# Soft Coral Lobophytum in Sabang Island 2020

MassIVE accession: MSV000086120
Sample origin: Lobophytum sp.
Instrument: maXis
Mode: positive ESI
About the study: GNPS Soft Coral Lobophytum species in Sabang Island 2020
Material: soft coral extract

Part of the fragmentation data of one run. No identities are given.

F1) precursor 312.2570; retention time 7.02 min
81.035 15
91.021 8
93.038 40
95.052 15
105.039 27
107.056 100
108.058 7
119.058 11
121.073 31
123.089 22
133.074 28
135.090 78
136.093 9
137.106 52
145.075 16
147.091 29
149.108 65
159.092 24
161.109 36
163.125 21
173.112 26
175.126 25
187.126 14
201.142 11
215.161 18
229.177 14
271.227 49
312.257 9

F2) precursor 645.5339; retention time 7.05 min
121.073 7
126.004 4
135.091 6
262.239 15
264.254 82
265.257 16
280.249 29
281.256 7
325.204 10
327.218 19
339.182 8
340.186 6
341.200 18
342.198 4
343.215 4
500.479 14
501.483 5
502.495 100
503.500 41
504.507 4
518.489 18
519.496 6
520.507 94
521.509 36
522.514 10
627.526 4
643.430 7
643.476 12

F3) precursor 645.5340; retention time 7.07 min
121.073 4
135.090 4
256.249 4
262.238 12
264.255 75
265.258 12
280.251 25
281.252 6
325.202 8
326.205 4
327.217 11
339.183 6
341.199 14
343.215 5
500.481 15
501.482 7
502.495 78
503.499 31
504.501 5
518.490 19
519.493 6
520.505 100
521.510 28
522.519 7
627.524 6
642.421 3
643.429 5
643.468 5

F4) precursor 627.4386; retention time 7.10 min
323.185 3
325.202 100
326.206 21
327.218 14
328.221 2
343.212 5
624.035 11

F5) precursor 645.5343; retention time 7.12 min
121.072 4
262.238 10
264.254 92
265.256 17
280.249 30
281.255 6
325.202 9
326.207 6
327.218 17
328.223 4
339.183 8
341.196 10
497.193 45
498.198 20
499.204 5
500.481 23
501.480 8
502.494 100
503.499 50
504.505 5
518.488 21
519.489 4
520.506 100
521.509 33
522.516 12
627.522 5
642.422 5
643.424 5

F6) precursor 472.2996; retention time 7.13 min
96.056 1
102.060 2
184.051 3
264.252 2
307.099 2
311.280 5
312.286 9
313.198 3
315.217 7
316.223 2
329.315 2
331.210 3
363.177 1
367.190 1
368.345 5
369.346 16
370.347 5
375.244 4
395.363 2
412.276 67
413.278 23
414.281 3
469.324 1
469.440 13
470.439 2
472.298 100

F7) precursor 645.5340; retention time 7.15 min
95.054 5
256.247 4
262.238 15
264.254 68
265.255 13
280.250 29
281.258 8
325.202 9
327.216 10
339.184 5
341.201 7
423.233 5
497.194 19
498.199 6
499.202 4
500.477 20
501.484 4
502.495 85
503.498 37
504.500 6
513.340 4
518.492 16
519.498 6
520.506 100
521.508 35
522.517 11
642.424 5
643.435 7

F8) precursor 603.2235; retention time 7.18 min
444.222 3
471.214 4
472.223 3
482.207 6
483.213 8
484.183 6
485.192 3
488.220 4
497.191 5
498.201 56
499.207 66
500.212 23
501.218 5
515.240 2
516.217 5
520.206 7
521.213 2
525.188 5
526.198 12
527.205 72
528.208 28
529.192 11
530.185 4
543.200 11
544.206 13
545.211 3
548.208 3
603.223 100

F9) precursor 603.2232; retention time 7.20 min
444.224 3
471.213 3
472.222 3
482.208 7
483.214 8
484.191 7
485.193 3
488.218 5
497.192 6
498.201 64
499.207 73
500.212 27
501.219 8
516.212 5
520.208 8
521.212 3
525.191 6
526.197 11
527.205 85
528.208 32
529.190 13
530.188 5
543.201 13
544.208 14
545.209 6
548.207 4
559.231 3
603.223 100

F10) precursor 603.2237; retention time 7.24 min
471.214 4
482.210 6
483.214 13
484.218 6
485.192 4
488.223 6
497.193 4
498.202 65
499.206 82
500.213 43
501.220 15
502.225 4
516.222 5
517.217 5
520.205 6
521.221 5
525.190 7
526.197 12
527.204 76
528.207 36
529.209 15
530.212 7
543.202 13
544.208 14
545.212 9
548.204 6
575.228 4
603.223 100

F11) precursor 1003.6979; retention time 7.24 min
184.051 11
369.199 6
370.203 4
371.172 11
371.209 5
373.193 8
513.337 100
514.339 32
515.351 5
579.283 5
653.352 29
654.349 13
655.343 5
683.516 9
695.528 15
696.533 12
697.540 6
909.542 8
910.553 10
921.546 10
922.546 9
966.603 8
984.611 8
985.624 6
986.647 4
999.560 8
1000.589 13
1001.578 7

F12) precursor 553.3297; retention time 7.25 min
119.057 32
121.037 37
121.073 34
133.074 46
143.060 35
145.075 22
157.077 39
159.092 23
169.078 37
171.094 40
173.110 25
181.079 23
183.095 27
193.079 22
195.097 35
196.104 63
197.110 45
209.112 32
211.129 100
212.135 22
221.115 21
223.130 35
225.146 32
235.131 21
237.147 31
263.128 28
319.193 45
553.329 84

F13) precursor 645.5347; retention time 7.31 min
107.055 4
126.003 4
135.088 4
256.247 7
262.236 11
264.254 86
265.257 15
280.250 31
281.252 8
325.203 7
326.206 5
327.218 9
339.186 5
341.198 10
343.185 5
500.479 21
501.480 8
502.495 100
503.498 34
504.501 6
518.488 20
519.491 10
520.505 92
521.508 39
522.518 18
627.522 6
642.424 7
643.435 10

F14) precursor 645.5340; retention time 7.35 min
97.069 4
126.004 3
149.107 3
256.248 6
262.237 12
264.254 74
265.257 15
280.251 35
281.254 9
325.204 5
326.207 5
327.218 8
339.182 6
341.197 5
500.479 20
501.483 8
502.494 100
503.498 37
504.503 8
518.492 24
519.492 5
520.505 93
521.509 38
522.516 16
523.518 4
627.523 5
642.419 5
643.430 9

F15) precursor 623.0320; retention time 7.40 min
289.931 4
331.944 9
351.949 7
393.964 17
413.971 11
415.965 11
455.982 15
457.977 4
475.989 14
477.985 31
540.005 79
541.006 10
558.015 25
623.032 100

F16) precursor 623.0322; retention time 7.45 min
125.964 4
289.930 5
331.944 8
351.951 5
373.956 4
393.963 16
413.970 8
415.965 10
455.983 13
457.981 4
475.989 18
477.986 33
540.004 86
541.007 10
558.015 28
623.032 100

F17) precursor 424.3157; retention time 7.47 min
108.011 1
109.019 1
136.047 8
137.052 1
150.064 5
151.068 1
164.083 1
178.098 3
179.101 1
206.132 2
220.150 3
221.153 1
248.183 1
276.217 1
290.233 1
318.265 1
346.298 1
358.295 1
360.314 13
361.318 2
409.292 3
410.295 1
422.299 2
424.315 100

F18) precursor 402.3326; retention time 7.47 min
108.017 13
338.331 100
339.335 20
340.335 3

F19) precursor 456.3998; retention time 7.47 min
84.995 70
85.999 5
97.070 2
109.072 2
144.077 9
184.051 2
295.286 3
397.324 15
398.326 6
454.286 3
456.399 100

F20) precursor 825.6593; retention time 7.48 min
184.052 12
360.315 3
422.299 7
424.316 100
425.320 27
426.318 6

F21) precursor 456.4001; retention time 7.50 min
84.995 75
86.000 3
95.055 2
123.090 4
144.076 13
184.051 2
264.253 2
295.283 2
296.287 3
397.323 15
398.327 5
399.330 2
456.400 100

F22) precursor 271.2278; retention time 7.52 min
81.035 31
93.038 40
95.053 44
105.040 69
107.055 79
109.071 65
119.056 100
121.073 59
123.090 33
131.059 32
133.074 60
135.090 32
145.075 66
147.092 44
149.108 37
157.077 25
159.093 81
161.109 99
163.125 45
173.111 40
175.125 56
177.141 32
187.127 35
189.143 34
201.144 48
215.160 53
269.211 25
271.228 57

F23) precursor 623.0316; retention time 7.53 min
289.930 5
331.943 8
351.949 6
393.963 15
413.971 11
415.967 11
455.982 15
457.978 5
475.988 15
477.985 31
540.003 78
541.007 9
558.016 22
621.393 6
623.031 100

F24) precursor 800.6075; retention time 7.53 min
86.063 1
104.076 16
105.080 1
124.972 1
132.075 7
178.086 2
184.052 26
185.057 3
186.054 1
325.197 1
361.264 1
472.361 1
490.365 1
796.623 1
797.511 1
797.638 2
798.536 1
798.611 2
800.608 100

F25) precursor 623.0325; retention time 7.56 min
289.930 5
290.916 4
331.944 8
351.951 6
353.944 4
393.963 18
413.969 11
415.966 10
455.982 15
457.980 4
475.990 16
477.985 34
540.003 86
541.005 9
558.015 25
621.393 9
623.032 100

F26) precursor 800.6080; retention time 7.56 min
86.063 1
104.077 18
105.081 1
124.971 1
132.075 7
178.084 3
179.091 1
184.052 23
185.054 3
186.057 1
361.266 1
472.360 1
483.376 1
499.356 1
544.362 1
797.520 1
797.623 2
798.590 2
800.607 100

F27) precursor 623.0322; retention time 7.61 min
289.929 6
331.943 9
351.950 7
393.963 17
413.971 10
415.965 11
455.982 15
457.980 5
475.989 17
477.985 34
478.984 4
540.004 88
541.007 10
558.014 25
621.391 7
623.033 100

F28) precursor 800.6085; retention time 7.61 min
104.077 19
105.081 1
132.075 9
133.079 1
178.087 2
184.052 22
185.054 2
361.265 1
472.361 1
544.360 1
755.433 1
797.515 1
797.624 2
798.582 2
798.633 1
800.607 100

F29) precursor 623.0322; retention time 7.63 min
289.931 4
331.944 10
351.951 6
393.964 19
413.970 11
415.965 10
455.982 14
457.977 4
475.991 19
477.985 30
478.979 4
540.004 85
541.005 9
558.015 28
559.019 4
621.393 4
623.032 100

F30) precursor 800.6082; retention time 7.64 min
86.063 1
104.076 14
105.080 1
124.972 1
132.074 6
133.077 1
178.086 2
184.052 21
185.055 3
361.269 1
472.354 1
485.353 2
486.365 1
544.355 1
755.442 1
797.519 1
797.632 1
798.592 2
800.607 100
